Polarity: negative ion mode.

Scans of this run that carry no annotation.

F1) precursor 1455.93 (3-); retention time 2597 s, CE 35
m=1401.16;h=16
m=1405.49;h=22
m=1410.85;h=26
m=1412.75;h=33
m=1413.76;h=28
m=1416.09;h=52
m=1417.09;h=59
m=1418.30;h=35
m=1419.16;h=29
m=1420.19;h=17
m=1422.30;h=73
m=1423.15;h=47
m=1423.87;h=21
m=1426.35;h=65
m=1427.48;h=100
m=1428.31;h=35
m=1429.09;h=42
m=1432.10;h=28
m=1433.21;h=70
m=1433.98;h=60
m=1434.74;h=80
m=1437.68;h=43

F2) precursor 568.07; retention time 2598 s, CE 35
m=207.00;h=18
m=304.16;h=17
m=347.82;h=100
m=498.61;h=2
m=500.71;h=3
m=521.79;h=6
m=522.88;h=3
m=524.04;h=3
m=549.78;h=3

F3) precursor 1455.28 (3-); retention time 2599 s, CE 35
m=1401.18;h=21
m=1405.05;h=22
m=1412.05;h=29
m=1413.27;h=32
m=1416.08;h=56
m=1416.83;h=49
m=1417.76;h=56
m=1418.84;h=38
m=1419.57;h=31
m=1421.65;h=39
m=1422.61;h=45
m=1423.61;h=67
m=1426.23;h=47
m=1427.05;h=73
m=1427.85;h=51
m=1428.68;h=40
m=1429.50;h=40
m=1432.01;h=33
m=1432.98;h=40
m=1433.94;h=100
m=1434.73;h=39
m=1437.61;h=24

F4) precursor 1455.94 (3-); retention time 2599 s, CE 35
m=1406.49;h=18
m=1411.22;h=19
m=1412.83;h=36
m=1413.79;h=21
m=1415.88;h=36
m=1416.61;h=29
m=1417.34;h=35
m=1418.54;h=24
m=1419.52;h=23
m=1420.52;h=18
m=1421.49;h=22
m=1422.56;h=61
m=1423.38;h=38
m=1426.30;h=38
m=1427.04;h=31
m=1427.92;h=92
m=1429.15;h=50
m=1432.17;h=27
m=1433.29;h=63
m=1434.09;h=100
m=1434.86;h=44
m=1437.48;h=30

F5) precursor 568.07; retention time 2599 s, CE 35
m=207.04;h=14
m=218.77;h=2
m=304.06;h=15
m=325.06;h=3
m=347.87;h=100
m=348.47;h=2
m=430.78;h=2
m=432.82;h=3
m=500.78;h=10
m=510.77;h=5
m=521.50;h=5
m=522.49;h=4

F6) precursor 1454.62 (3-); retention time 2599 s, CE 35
m=1401.39;h=37
m=1405.51;h=26
m=1410.51;h=28
m=1412.07;h=50
m=1413.17;h=34
m=1414.78;h=31
m=1415.90;h=42
m=1416.74;h=65
m=1417.80;h=30
m=1418.97;h=75
m=1420.32;h=27
m=1421.40;h=38
m=1422.64;h=74
m=1426.24;h=61
m=1427.26;h=100
m=1428.03;h=51
m=1428.66;h=29
m=1429.29;h=32
m=1431.85;h=47
m=1432.90;h=31
m=1433.55;h=62
m=1434.39;h=100

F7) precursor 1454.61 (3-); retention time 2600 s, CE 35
m=1395.66;h=21
m=1401.71;h=19
m=1406.12;h=22
m=1410.98;h=30
m=1412.71;h=24
m=1413.42;h=31
m=1416.21;h=53
m=1416.97;h=38
m=1417.77;h=26
m=1418.83;h=29
m=1419.75;h=19
m=1421.80;h=39
m=1422.61;h=56
m=1423.38;h=58
m=1426.30;h=50
m=1427.12;h=69
m=1428.08;h=85
m=1429.11;h=60
m=1432.17;h=35
m=1432.99;h=39
m=1433.85;h=100
m=1434.72;h=77

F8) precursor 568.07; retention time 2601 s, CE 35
m=206.96;h=23
m=219.01;h=5
m=304.00;h=12
m=305.20;h=3
m=347.82;h=100
m=348.78;h=3
m=376.04;h=3
m=416.35;h=2
m=484.64;h=3
m=498.66;h=6
m=499.91;h=5
m=500.81;h=2
m=508.90;h=3
m=521.20;h=8
m=521.83;h=10
m=522.83;h=4
m=544.06;h=2
m=548.91;h=3

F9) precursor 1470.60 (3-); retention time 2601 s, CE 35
m=1421.20;h=27
m=1422.24;h=33
m=1426.07;h=32
m=1431.83;h=50
m=1432.64;h=88
m=1433.82;h=43
m=1434.81;h=39
m=1435.82;h=37
m=1436.63;h=33
m=1437.43;h=66
m=1438.42;h=25
m=1439.21;h=24
m=1440.18;h=52
m=1441.02;h=28
m=1442.08;h=100
m=1443.04;h=36
m=1443.66;h=96
m=1444.77;h=46
m=1445.70;h=30
m=1446.56;h=93
m=1447.59;h=50
m=1448.19;h=32

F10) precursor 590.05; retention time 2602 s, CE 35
m=206.98;h=66
m=207.82;h=6
m=288.87;h=4
m=304.11;h=80
m=305.17;h=9
m=348.01;h=4
m=444.24;h=5
m=445.40;h=5
m=448.94;h=100
m=449.88;h=20
m=458.07;h=5
m=520.75;h=20
m=521.97;h=16
m=522.90;h=71
m=531.98;h=58
m=532.93;h=18
m=542.65;h=8
m=544.47;h=17
m=545.34;h=6
m=546.24;h=14
m=571.26;h=8
m=573.12;h=12

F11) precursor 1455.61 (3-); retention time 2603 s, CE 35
m=1402.11;h=21
m=1410.80;h=29
m=1411.55;h=26
m=1412.42;h=27
m=1413.23;h=31
m=1414.06;h=21
m=1416.06;h=40
m=1416.93;h=65
m=1418.13;h=33
m=1419.05;h=32
m=1421.54;h=52
m=1422.63;h=98
m=1423.53;h=48
m=1426.43;h=62
m=1427.56;h=99
m=1428.67;h=69
m=1429.55;h=29
m=1431.79;h=32
m=1433.03;h=68
m=1434.03;h=100
m=1434.82;h=55
m=1437.50;h=21

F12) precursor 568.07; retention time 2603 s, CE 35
m=207.02;h=19
m=218.86;h=4
m=303.89;h=19
m=323.02;h=3
m=347.97;h=100
m=374.82;h=2
m=379.28;h=2
m=431.36;h=3
m=433.17;h=2
m=469.51;h=3
m=501.05;h=7
m=506.55;h=5
m=509.51;h=3
m=510.93;h=2
m=520.26;h=3
m=521.27;h=6
m=522.23;h=8
m=523.11;h=5
m=525.00;h=2
m=549.97;h=2

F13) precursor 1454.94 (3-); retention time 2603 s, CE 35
m=1401.60;h=20
m=1405.17;h=23
m=1406.89;h=18
m=1408.00;h=21
m=1410.17;h=26
m=1412.00;h=30
m=1413.03;h=46
m=1416.46;h=100
m=1417.79;h=25
m=1419.02;h=40
m=1421.48;h=30
m=1422.23;h=30
m=1422.90;h=94
m=1426.08;h=32
m=1427.04;h=89
m=1427.99;h=52
m=1428.93;h=58
m=1431.84;h=23
m=1432.69;h=36
m=1433.64;h=83
m=1434.38;h=66
m=1437.38;h=17

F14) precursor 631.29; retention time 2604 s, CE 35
m=220.99;h=23
m=262.81;h=12
m=366.08;h=14
m=411.17;h=17
m=469.17;h=100
m=470.18;h=17
m=482.68;h=9
m=488.99;h=33
m=490.80;h=23
m=532.98;h=8
m=562.82;h=13
m=573.08;h=58
m=574.20;h=20
m=583.92;h=21
m=584.97;h=27
m=585.91;h=26
m=586.90;h=17
m=587.69;h=12
m=595.10;h=10
m=612.70;h=10
m=613.36;h=63
m=614.20;h=33

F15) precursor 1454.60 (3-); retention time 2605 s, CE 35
m=1401.57;h=16
m=1405.25;h=21
m=1407.92;h=14
m=1410.27;h=20
m=1411.51;h=28
m=1412.72;h=34
m=1416.19;h=44
m=1417.11;h=41
m=1418.13;h=29
m=1419.20;h=29
m=1421.61;h=29
m=1422.56;h=52
m=1423.49;h=46
m=1426.23;h=44
m=1427.29;h=81
m=1428.18;h=50
m=1429.08;h=34
m=1429.99;h=19
m=1432.51;h=43
m=1433.53;h=100
m=1434.48;h=49
m=1435.30;h=27

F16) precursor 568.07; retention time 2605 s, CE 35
m=207.02;h=27
m=219.03;h=5
m=303.98;h=17
m=304.89;h=2
m=347.83;h=100
m=348.89;h=3
m=393.06;h=2
m=430.69;h=2
m=432.79;h=4
m=484.35;h=5
m=496.97;h=2
m=498.58;h=3
m=500.74;h=12
m=508.98;h=4
m=521.73;h=15
m=523.00;h=6
m=524.21;h=3
m=525.27;h=2
m=548.97;h=2

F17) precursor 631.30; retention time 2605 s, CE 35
m=221.01;h=18
m=222.14;h=9
m=262.89;h=30
m=366.03;h=23
m=396.15;h=9
m=403.99;h=17
m=411.18;h=14
m=469.22;h=100
m=470.27;h=17
m=488.98;h=24
m=490.86;h=49
m=561.79;h=22
m=564.11;h=10
m=573.17;h=71
m=574.37;h=28
m=583.70;h=36
m=584.94;h=28
m=585.81;h=26
m=586.98;h=18
m=611.75;h=16
m=613.13;h=85
m=614.28;h=23

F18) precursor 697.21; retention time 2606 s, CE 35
m=206.98;h=9
m=347.80;h=19
m=493.97;h=5
m=537.94;h=9
m=541.22;h=5
m=542.18;h=5
m=581.93;h=6
m=592.99;h=14
m=594.10;h=6
m=599.26;h=35
m=600.28;h=11
m=601.37;h=7
m=618.84;h=12
m=620.13;h=8
m=629.88;h=13
m=638.68;h=6
m=640.83;h=13
m=650.03;h=8
m=653.19;h=100
m=654.19;h=9
m=672.74;h=8
m=678.83;h=6

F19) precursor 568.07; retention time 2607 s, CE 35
m=207.01;h=20
m=218.78;h=5
m=304.08;h=18
m=347.82;h=100
m=348.85;h=3
m=430.75;h=2
m=483.72;h=3
m=498.80;h=3
m=500.98;h=3
m=509.10;h=6
m=510.79;h=3
m=520.63;h=3
m=521.67;h=8

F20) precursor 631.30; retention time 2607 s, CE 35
m=220.93;h=9
m=262.78;h=25
m=352.87;h=6
m=365.98;h=25
m=406.25;h=6
m=409.08;h=7
m=469.09;h=100
m=470.32;h=20
m=483.19;h=8
m=488.85;h=19
m=490.89;h=16
m=494.79;h=7
m=573.28;h=61
m=574.68;h=12
m=583.76;h=31
m=584.80;h=16
m=585.76;h=14
m=586.79;h=13
m=587.53;h=8
m=588.20;h=7
m=613.27;h=49
m=614.31;h=24

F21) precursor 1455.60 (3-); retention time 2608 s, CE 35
m=1404.49;h=26
m=1410.82;h=18
m=1411.84;h=18
m=1412.49;h=18
m=1413.18;h=33
m=1416.24;h=42
m=1417.10;h=48
m=1418.26;h=33
m=1419.39;h=26
m=1420.52;h=17
m=1421.50;h=28
m=1422.42;h=47
m=1423.43;h=48
m=1426.40;h=44
m=1427.26;h=55
m=1428.11;h=76
m=1429.46;h=50
m=1432.20;h=37
m=1433.04;h=41
m=1433.97;h=100
m=1435.10;h=53
m=1437.61;h=24

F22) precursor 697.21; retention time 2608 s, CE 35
m=206.95;h=11
m=347.99;h=41
m=494.18;h=6
m=514.93;h=10
m=537.94;h=19
m=560.54;h=9
m=592.99;h=41
m=594.07;h=11
m=599.37;h=43
m=600.40;h=14
m=601.51;h=10
m=618.97;h=20
m=628.81;h=7
m=629.72;h=7
m=638.89;h=14
m=640.85;h=22
m=649.62;h=7
m=651.73;h=11
m=652.57;h=7
m=653.23;h=100
m=654.05;h=12
m=678.97;h=11

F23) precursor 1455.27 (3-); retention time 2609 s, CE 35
m=1401.60;h=21
m=1405.03;h=19
m=1411.29;h=19
m=1412.51;h=21
m=1415.81;h=18
m=1416.53;h=61
m=1417.40;h=33
m=1418.46;h=34
m=1419.55;h=28
m=1421.94;h=31
m=1422.63;h=66
m=1423.48;h=23
m=1426.20;h=31
m=1427.07;h=37
m=1427.85;h=100
m=1429.04;h=45
m=1431.95;h=27
m=1432.85;h=34
m=1433.70;h=77
m=1434.34;h=62
m=1434.98;h=33
m=1437.47;h=30

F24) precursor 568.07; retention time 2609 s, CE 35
m=207.03;h=17
m=218.88;h=6
m=304.06;h=12
m=323.70;h=2
m=347.83;h=100
m=348.79;h=3
m=432.80;h=5
m=484.00;h=4
m=500.59;h=6
m=508.88;h=3
m=510.87;h=4
m=520.99;h=7
m=521.88;h=7
m=523.90;h=2
m=524.82;h=2
m=548.92;h=2

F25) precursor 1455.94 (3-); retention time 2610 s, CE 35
m=1401.19;h=23
m=1405.65;h=19
m=1411.30;h=18
m=1412.53;h=32
m=1413.79;h=19
m=1415.85;h=36
m=1416.72;h=60
m=1417.87;h=26
m=1419.39;h=24
m=1420.49;h=21
m=1421.57;h=29
m=1422.59;h=62
m=1423.55;h=45
m=1426.46;h=49
m=1427.71;h=100
m=1428.67;h=37
m=1429.36;h=38
m=1432.37;h=42
m=1433.45;h=64
m=1434.35;h=82
m=1437.20;h=17
m=1437.93;h=20

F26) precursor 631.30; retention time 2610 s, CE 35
m=262.85;h=27
m=365.97;h=44
m=405.24;h=15
m=411.35;h=16
m=437.93;h=14
m=469.25;h=100
m=470.28;h=36
m=478.97;h=15
m=483.16;h=24
m=489.00;h=46
m=490.64;h=35
m=561.82;h=16
m=562.75;h=46
m=571.34;h=40
m=573.28;h=74
m=583.74;h=55
m=584.56;h=22
m=585.83;h=53
m=587.19;h=25
m=592.81;h=15
m=613.21;h=99
m=614.34;h=15

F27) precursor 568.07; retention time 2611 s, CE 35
m=207.05;h=14
m=218.97;h=2
m=304.08;h=20
m=347.89;h=100
m=348.91;h=3
m=432.72;h=3
m=500.60;h=8
m=508.83;h=6
m=510.84;h=3
m=521.62;h=4
m=522.45;h=4
m=544.05;h=3
m=548.97;h=2

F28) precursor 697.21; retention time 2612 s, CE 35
m=206.99;h=30
m=304.02;h=16
m=347.94;h=73
m=459.86;h=18
m=495.41;h=10
m=538.16;h=24
m=555.98;h=11
m=593.03;h=49
m=593.90;h=12
m=599.47;h=100
m=600.45;h=14
m=601.46;h=24
m=603.63;h=11
m=618.86;h=24
m=619.94;h=14
m=627.98;h=20
m=629.79;h=18
m=640.77;h=26
m=651.02;h=32
m=652.50;h=16
m=653.22;h=98
m=663.00;h=16

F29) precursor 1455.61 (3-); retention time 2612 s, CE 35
m=1405.57;h=16
m=1410.25;h=17
m=1411.19;h=26
m=1412.24;h=27
m=1413.17;h=24
m=1415.94;h=31
m=1416.83;h=73
m=1417.75;h=34
m=1418.71;h=31
m=1419.81;h=29
m=1422.19;h=67
m=1423.13;h=62
m=1425.77;h=20
m=1426.62;h=38
m=1427.68;h=100
m=1428.50;h=40
m=1429.18;h=34
m=1432.56;h=29
m=1433.47;h=80
m=1434.31;h=50
m=1435.18;h=41
m=1437.34;h=16

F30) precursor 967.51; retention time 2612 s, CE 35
m=617.89;h=2
m=919.30;h=6
m=921.27;h=100
m=922.39;h=4
